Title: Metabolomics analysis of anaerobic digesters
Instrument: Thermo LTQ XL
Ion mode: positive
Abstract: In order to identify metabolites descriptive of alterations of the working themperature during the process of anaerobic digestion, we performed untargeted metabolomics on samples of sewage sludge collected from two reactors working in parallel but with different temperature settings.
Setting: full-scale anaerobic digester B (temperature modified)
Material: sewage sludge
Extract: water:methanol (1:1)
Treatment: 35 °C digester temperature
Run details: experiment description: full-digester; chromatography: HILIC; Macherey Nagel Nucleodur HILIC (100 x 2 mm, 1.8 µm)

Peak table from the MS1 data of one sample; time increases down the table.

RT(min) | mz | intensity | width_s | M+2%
16.18 | 196.918 | 2.7e4 | 68 | -
16.18 | 164.126 | 1.5e4 | 13 | -
16.18 | 60.045 | 8.7e3 | 10 | -
16.19 | 286.121 | 2.1e4 | 22 | -
16.19 | 105.042 | 1.2e4 | 29 | -
16.21 | 370.295 | 8.7e3 | 15 | -
16.22 | 200.014 | 1.1e4 | 16 | -
16.24 | 268.102 | 1.4e4 | 5 | -
16.24 | 90.525 | 1.0e4 | 14 | -
16.25 | 114.091 | 1.9e4 | 20 | -
16.25 | 253.939 | 1.7e4 | 86 | -
16.25 | 200.031 | 1.4e4 | 9 | -
16.25 | 277.477 | 1.2e4 | 14 | -
16.25 | 286.099 | 9.6e3 | 9 | -
16.27 | 286.107 | 1.7e4 | 7 | -
16.27 | 164.123 | 1.2e4 | 24 | -
16.27 | 177.006 | 9.3e3 | 11 | -
16.28 | 449.216 | 1.4e4 | 4 | -
16.28 | 195.122 | 9.8e3 | 12 | -
16.29 | 268.097 | 2.7e4 | 23 | -
16.29 | 305.087 | 1.3e4 | 24 | -
16.29 | 298.994 | 1.1e4 | 9 | -
16.31 | 296.966 | 1.0e4 | 9 | -
16.32 | 268.103 | 2.2e4 | 14 | -
16.34 | 98.975 | 2.3e4 | 16 | -
16.34 | 165.965 | 1.5e4 | 39 | -
16.34 | 104.107 | 1.2e4 | 36 | -
16.34 | 647.011 | 1.1e4 | 9 | -
16.34 | 257.968 | 1.1e4 | 5 | -
16.35 | 200.019 | 2.4e4 | 14 | -
16.35 | 449.216 | 8.2e3 | 14 | -
16.37 | 99.091 | 2.5e4 | 20 | -
16.37 | 247.454 | 1.5e4 | 27 | -
16.37 | 141.005 | 1.2e4 | 12 | -
16.37 | 60.057 | 8.6e3 | 14 | -
16.38 | 101.071 | 2.9e4 | 34 | -
16.38 | 164.120 | 2.0e4 | 33 | -
16.38 | 278.955 | 1.4e4 | 83 | -
16.40 | 158.986 | 1.6e4 | 29 | -
16.40 | 289.113 | 1.2e4 | 8 | -
16.40 | 435.251 | 8.4e3 | 8 | -
16.41 | 146.094 | 2.3e4 | 16 | -
16.41 | 98.975 | 1.7e4 | 16 | -
16.41 | 638.203 | 1.3e4 | 12 | -
16.41 | 324.061 | 1.1e4 | 6 | -
16.41 | 256.946 | 8.6e3 | 34 | -
16.43 | 59.061 | 1.2e4 | 12 | -
16.43 | 105.042 | 1.1e4 | 12 | -
16.43 | 158.153 | 9.8e3 | 7 | -
16.43 | 100.112 | 8.3e3 | 22 | -
16.44 | 124.087 | 2.5e4 | 20 | -
16.46 | 211.505 | 9.4e3 | 12 | -
16.47 | 112.895 | 1.6e4 | 29 | -
16.47 | 164.140 | 1.3e4 | 8 | -
16.49 | 316.960 | 1.8e4 | 72 | -
16.49 | 61.047 | 1.8e4 | 23 | -
16.49 | 212.086 | 9.7e3 | 12 | -
16.49 | 96.922 | 9.0e3 | 8 | -
16.52 | 87.091 | 3.4e4 | 16 | -
16.52 | 98.975 | 1.4e4 | 12 | -
16.52 | 261.130 | 1.1e4 | 8 | -
16.53 | 286.106 | 2.2e4 | 20 | -
16.55 | 158.012 | 1.1e5 | 12 | -
16.55 | 664.620 | 1.4e4 | 9 | -
16.55 | 118.086 | 1.2e4 | 4 | -
16.55 | 223.005 | 1.2e4 | 26 | -
16.56 | 171.149 | 7.4e4 | 285 | -
16.56 | 193.143 | 1.3e4 | 28 | -
16.56 | 159.999 | 1.0e4 | 21 | -
16.56 | 239.106 | 8.6e3 | 10 | -
16.58 | 286.107 | 2.5e4 | 47 | -
16.58 | 170.128 | 2.1e4 | 5 | -
16.58 | 241.528 | 2.1e4 | 21 | -
16.58 | 286.123 | 1.6e4 | 9 | -
16.58 | 646.808 | 1.0e4 | 5 | -
16.58 | 200.042 | 9.8e3 | 10 | -
16.58 | 175.000 | 9.7e3 | 12 | -
16.58 | 155.154 | 8.3e3 | 5 | -
16.59 | 325.073 | 2.7e4 | 38 | -
16.59 | 326.068 | 1.8e4 | 5 | -
16.59 | 83.060 | 9.6e3 | 10 | -
16.59 | 166.116 | 8.9e3 | 32 | -
16.62 | 164.094 | 1.3e4 | 5 | -
16.62 | 198.950 | 1.3e4 | 19 | -
16.64 | 305.156 | 8.3e3 | 8 | -
16.65 | 183.047 | 2.8e4 | 21 | -
16.65 | 289.113 | 1.0e4 | 21 | -
16.65 | 191.023 | 9.9e3 | 8 | -
16.65 | 200.013 | 9.2e3 | 5 | -
16.65 | 104.107 | 8.8e3 | 21 | -
16.67 | 286.120 | 2.7e4 | 27 | -
16.67 | 146.980 | 2.6e4 | 59 | -
16.67 | 326.066 | 2.4e4 | 9 | -
16.67 | 200.019 | 1.7e4 | 10 | -
16.67 | 288.117 | 1.7e4 | 7 | -
16.67 | 286.128 | 8.8e3 | 16 | -
16.67 | 479.276 | 8.7e3 | 6 | -
16.67 | 296.966 | 8.3e3 | 21 | -
16.68 | 207.159 | 1.8e4 | 47 | -
16.68 | 193.143 | 1.3e4 | 30 | -
